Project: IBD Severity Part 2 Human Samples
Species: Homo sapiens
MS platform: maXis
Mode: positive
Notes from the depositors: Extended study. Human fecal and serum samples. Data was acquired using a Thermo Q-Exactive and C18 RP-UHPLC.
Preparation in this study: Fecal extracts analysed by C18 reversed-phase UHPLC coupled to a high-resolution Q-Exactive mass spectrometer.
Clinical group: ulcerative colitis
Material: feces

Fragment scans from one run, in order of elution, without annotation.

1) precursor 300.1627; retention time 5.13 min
ms2 = {83.0539: 0.06, 84.9593: 0.07, 124.0750: 0.23, 138.0889: 0.07, 141.0695: 0.19, 147.0472: 0.13, 166.0851: 0.16, 169.0615: 0.20, 180.1022: 0.09, 197.0600: 0.07, 215.0719: 0.19, 215.1194: 0.10, 215.1581: 0.07, 227.1218: 0.08, 230.1423: 0.12, 243.1491: 1.00, 244.1429: 0.05, 285.1573: 0.08, 287.1387: 0.06}

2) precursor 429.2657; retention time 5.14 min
ms2 = {161.1338: 0.05, 353.2520: 0.04, 427.2190: 0.04, 429.2617: 1.00}

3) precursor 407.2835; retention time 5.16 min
ms2 = {107.0860: 0.24, 119.0859: 0.19, 145.1018: 0.41, 147.1166: 0.31, 157.1024: 0.26, 159.1155: 0.25, 161.1332: 0.25, 171.1176: 0.27, 185.1326: 0.21, 197.1320: 0.47, 199.1482: 0.32, 211.1472: 0.20, 213.1636: 0.81, 225.1639: 0.31, 227.1446: 0.23, 231.1757: 0.20, 243.1387: 0.84, 307.2427: 0.72, 308.2448: 0.28, 335.2371: 0.44, 353.2475: 1.00, 354.2502: 0.26}

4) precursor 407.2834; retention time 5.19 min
ms2 = {93.0705: 0.19, 105.0703: 0.21, 107.0853: 0.21, 119.0858: 0.20, 145.1011: 0.32, 147.1171: 0.49, 157.1007: 0.37, 159.1155: 0.28, 183.1159: 0.23, 185.1331: 0.20, 197.1317: 0.53, 199.1488: 0.39, 213.1636: 0.65, 225.1628: 0.25, 243.1379: 0.89, 244.1426: 0.21, 307.2418: 0.78, 325.2537: 0.20, 335.2383: 0.28, 353.2477: 1.00, 354.2486: 0.24, 371.2612: 0.22}

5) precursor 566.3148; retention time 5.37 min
ms2 = {99.9853: 0.05, 131.0835: 0.03, 180.1008: 0.05, 483.3021: 0.03, 530.2956: 0.05, 548.2997: 0.21, 549.2939: 0.09, 563.3564: 0.04, 564.3063: 0.03, 566.3077: 1.00}

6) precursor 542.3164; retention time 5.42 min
ms2 = {136.0392: 0.11, 154.0498: 0.07, 162.1124: 0.20, 199.1477: 0.11, 209.1328: 0.10, 218.0831: 0.08, 225.1647: 0.09, 227.1431: 0.26, 235.1494: 0.10, 236.0916: 0.19, 253.1593: 0.16, 317.2265: 0.27, 318.2326: 0.07, 335.2372: 1.00, 336.2390: 0.26, 353.2478: 0.44, 354.2516: 0.08, 371.2604: 0.09, 380.1845: 0.08, 488.2797: 0.29, 506.2897: 0.19, 524.3029: 0.11}

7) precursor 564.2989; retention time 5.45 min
ms2 = {99.9888: 0.01, 355.2585: 0.01, 424.1751: 0.01, 429.2600: 0.01, 431.2735: 0.01, 447.2442: 0.02, 453.2579: 0.01, 461.2617: 0.01, 465.2491: 0.02, 469.2348: 0.01, 483.2773: 0.01, 487.2317: 0.01, 507.2111: 0.01, 511.2568: 0.01, 515.2259: 0.01, 516.2312: 0.03, 521.2522: 0.01, 528.2696: 0.02, 546.2830: 0.12, 547.2833: 0.03, 562.3221: 0.02, 564.2930: 1.00}

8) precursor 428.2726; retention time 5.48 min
ms2 = {213.1651: 0.06, 245.1546: 0.05, 355.2632: 1.00, 356.2670: 0.37, 357.2712: 0.06, 373.2726: 0.08, 411.2244: 0.05}

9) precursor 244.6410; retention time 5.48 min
ms2 = {81.0696: 0.41, 91.0539: 0.20, 95.0861: 0.17, 105.0698: 0.19, 107.0846: 0.37, 131.0868: 0.21, 133.1003: 0.16, 143.0860: 0.16, 145.1003: 0.24, 161.0747: 0.18, 163.0699: 0.18, 169.0692: 0.26, 170.0766: 0.43, 185.0501: 0.16, 196.0922: 0.26, 197.1071: 0.22, 203.0600: 0.24, 203.1007: 0.26, 206.1154: 0.37, 215.1206: 0.49, 224.1239: 1.00, 233.1313: 0.24}

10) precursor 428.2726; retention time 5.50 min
ms2 = {81.0725: 0.10, 121.0990: 0.11, 245.1564: 0.13, 340.0560: 0.10, 355.2609: 1.00, 356.2687: 0.25, 386.0774: 0.10}

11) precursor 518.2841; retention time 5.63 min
ms2 = {395.2269: 0.29, 396.2318: 0.11, 413.2375: 0.36, 414.2387: 0.12, 431.2478: 1.00, 432.2511: 0.24, 433.2488: 0.05, 449.2569: 0.70, 450.2621: 0.27, 467.2665: 0.84, 468.2687: 0.22, 469.2829: 0.08}

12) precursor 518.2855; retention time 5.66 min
ms2 = {395.2245: 0.23, 396.2414: 0.05, 413.2348: 0.45, 414.2418: 0.23, 431.2476: 0.74, 432.2520: 0.30, 433.2565: 0.08, 449.2569: 0.63, 450.2548: 0.12, 451.2704: 0.04, 467.2684: 1.00, 468.2729: 0.33, 485.2881: 0.05}

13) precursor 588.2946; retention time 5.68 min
ms2 = {180.1029: 0.16, 213.1667: 0.05, 274.1367: 0.03, 280.0528: 0.03, 303.1748: 0.04, 319.2395: 0.03, 335.2402: 0.03, 337.2504: 0.05, 338.2506: 0.03, 343.1654: 0.06, 426.1780: 0.02, 462.2056: 0.02, 534.2545: 0.03, 535.2540: 0.04, 552.2713: 0.17, 553.2703: 0.08, 570.2823: 0.02, 582.2716: 0.06, 585.2863: 0.03, 586.2636: 0.05, 588.2929: 1.00}

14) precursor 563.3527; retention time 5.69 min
ms2 = {319.2413: 0.05, 337.2528: 0.27, 338.2539: 0.08, 490.2953: 1.00, 491.2980: 0.35, 492.2998: 0.06, 508.3052: 0.23, 509.3115: 0.06, 526.3124: 0.04, 536.2799: 0.05, 545.2912: 0.05, 545.7913: 0.05, 546.2512: 0.06, 548.2963: 0.09, 554.2931: 0.08, 554.7961: 0.06}

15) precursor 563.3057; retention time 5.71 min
ms2 = {236.0909: 0.05, 319.2424: 0.07, 337.2530: 0.31, 338.2543: 0.08, 490.2955: 1.00, 491.2987: 0.35, 492.3024: 0.08, 508.3055: 0.17, 509.3113: 0.06, 545.7936: 0.05, 546.2528: 0.06, 548.2974: 0.11, 554.2935: 0.04, 554.7946: 0.05, 563.3000: 0.08}

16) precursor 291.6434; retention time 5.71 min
ms2 = {81.0698: 0.59, 91.0553: 0.38, 95.0861: 0.51, 105.0699: 0.76, 107.0852: 1.00, 119.0854: 0.64, 121.1005: 0.62, 131.0859: 0.45, 133.1012: 0.64, 145.1015: 0.85, 147.1185: 0.37, 157.1003: 0.37, 159.1167: 0.94, 191.9960: 0.48, 199.1476: 0.62, 208.0282: 0.70, 210.0064: 0.62, 226.0403: 0.40, 253.9960: 0.44, 265.1270: 0.79, 274.1319: 0.45, 283.1354: 0.46}

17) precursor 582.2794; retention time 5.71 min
ms2 = {180.0979: 0.01, 337.2470: 0.01, 485.2308: 0.01, 490.2969: 0.01, 539.2607: 0.01, 539.7510: 0.01, 548.2692: 0.01, 555.2626: 0.01, 563.7543: 0.01, 582.2748: 1.00}

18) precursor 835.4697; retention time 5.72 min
ms2 = {337.2520: 0.12, 490.2948: 0.84, 491.2985: 0.20, 508.3058: 0.85, 509.3086: 0.24, 510.3135: 0.07, 526.3173: 0.64, 527.3196: 0.26, 528.3240: 0.07, 544.3257: 1.00, 545.3315: 0.28, 546.3345: 0.05, 563.8072: 0.05, 582.2686: 0.06, 583.2801: 0.04, 835.4617: 0.05}

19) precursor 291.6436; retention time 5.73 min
ms2 = {81.0701: 0.57, 93.0698: 0.48, 105.0693: 0.26, 107.0859: 0.53, 109.1010: 0.23, 117.0695: 0.25, 119.0861: 1.00, 133.1019: 0.41, 145.1009: 0.75, 147.1161: 0.26, 159.1171: 0.36, 171.1187: 0.22, 173.1335: 0.20, 179.9985: 0.21, 210.0103: 0.21, 228.0178: 0.28, 254.2078: 0.25, 262.0782: 0.21, 265.1291: 0.25, 274.1304: 0.86, 280.0870: 0.25, 288.0549: 0.19}

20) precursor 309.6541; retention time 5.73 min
ms2 = {81.0683: 0.22, 93.0694: 0.14, 95.0867: 0.24, 105.0701: 0.62, 107.0856: 0.21, 109.1030: 0.21, 119.0847: 0.27, 121.0995: 0.13, 135.1172: 0.12, 143.0851: 0.12, 145.1017: 0.25, 147.1154: 0.18, 159.1183: 0.17, 173.1326: 0.22, 210.0082: 0.16, 228.0170: 0.23, 265.1229: 0.18, 274.1318: 0.32, 283.1379: 0.27, 292.1423: 1.00, 294.1021: 0.15, 301.1488: 0.24}

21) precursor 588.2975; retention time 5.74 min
ms2 = {124.0779: 0.03, 180.1015: 0.26, 213.1626: 0.03, 227.1431: 0.03, 254.0380: 0.04, 294.2286: 0.02, 303.1686: 0.22, 337.2553: 0.06, 343.1676: 0.08, 352.1241: 0.02, 365.1386: 0.02, 490.3026: 0.02, 534.2656: 0.10, 535.2554: 0.03, 548.2542: 0.02, 552.2700: 0.24, 553.2736: 0.06, 554.2858: 0.02, 582.2725: 0.06, 586.2632: 0.02, 586.2878: 0.03, 588.2925: 1.00}

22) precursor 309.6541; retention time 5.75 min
ms2 = {81.0703: 0.51, 91.0550: 0.48, 95.0871: 0.36, 105.0701: 0.67, 106.0721: 0.19, 107.0852: 0.67, 109.0633: 0.18, 119.0838: 0.71, 131.0883: 0.18, 145.1001: 0.25, 147.1167: 0.24, 157.1021: 0.18, 159.1176: 0.24, 190.0213: 0.20, 191.9997: 0.19, 198.0073: 0.21, 199.1475: 0.33, 228.0182: 0.31, 274.1302: 0.62, 283.1380: 0.25, 292.1436: 1.00, 301.1482: 0.24}

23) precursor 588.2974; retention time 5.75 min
ms2 = {99.9874: 0.05, 124.0739: 0.04, 135.1197: 0.05, 180.1024: 0.23, 303.1707: 0.11, 311.1383: 0.03, 319.2378: 0.04, 337.1652: 0.04, 338.2500: 0.03, 343.1686: 0.08, 464.7032: 0.04, 468.2484: 0.07, 534.2634: 0.07, 552.2624: 0.10, 553.2750: 0.07, 555.3045: 0.04, 566.3188: 0.04, 586.2648: 0.04, 588.2934: 1.00}

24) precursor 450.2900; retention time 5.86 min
ms2 = {232.1337: 0.99, 233.1379: 0.12, 250.1441: 1.00, 251.1465: 0.22}

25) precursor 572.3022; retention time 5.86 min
ms2 = {99.9833: 0.03, 121.0999: 0.07, 135.1165: 0.04, 149.1324: 0.06, 201.1630: 0.06, 204.0323: 0.03, 215.1757: 0.07, 298.0662: 0.04, 339.2629: 0.05, 442.7143: 0.03, 492.3064: 0.04, 493.3087: 0.04, 528.3047: 0.16, 536.2820: 0.08, 554.2766: 0.09, 555.2856: 0.07, 572.2955: 1.00}

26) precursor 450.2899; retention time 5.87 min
ms2 = {232.1335: 0.87, 233.1363: 0.15, 250.1433: 1.00, 251.1488: 0.18, 252.1487: 0.04}

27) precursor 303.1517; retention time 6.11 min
ms2 = {95.0854: 0.21, 107.0834: 0.12, 109.0995: 0.11, 119.0822: 0.11, 136.0384: 0.26, 147.1181: 0.12, 169.0932: 0.13, 187.1093: 0.15, 191.9969: 0.20, 196.1137: 0.14, 210.0008: 0.12, 218.0781: 0.12, 242.1318: 0.17, 255.1221: 0.15, 261.1491: 0.20, 270.1459: 0.14, 274.1295: 0.26, 279.1522: 0.26, 283.1359: 0.89, 284.2954: 0.36, 292.1429: 1.00, 294.1421: 0.12}

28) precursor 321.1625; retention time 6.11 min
ms2 = {67.0524: 0.12, 119.0838: 0.18, 189.0244: 0.10, 210.0115: 0.13, 233.1289: 0.12, 273.9931: 0.13, 274.1272: 0.17, 292.1423: 1.00, 301.1488: 0.25}

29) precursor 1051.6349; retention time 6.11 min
ms2 = {492.3070: 0.10, 508.3090: 0.51, 509.3022: 0.06, 510.3164: 0.18, 511.3150: 0.07, 526.3162: 1.00, 527.3154: 0.25, 528.3264: 0.07}

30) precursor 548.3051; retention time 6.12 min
ms2 = {154.0436: 0.01, 159.1174: 0.02, 173.1323: 0.01, 184.1217: 0.01, 295.2423: 0.01, 446.5482: 0.02, 492.3034: 0.02, 504.3144: 0.01, 530.2856: 0.06, 531.2910: 0.02, 532.3057: 0.06, 533.3101: 0.03, 548.2974: 1.00}
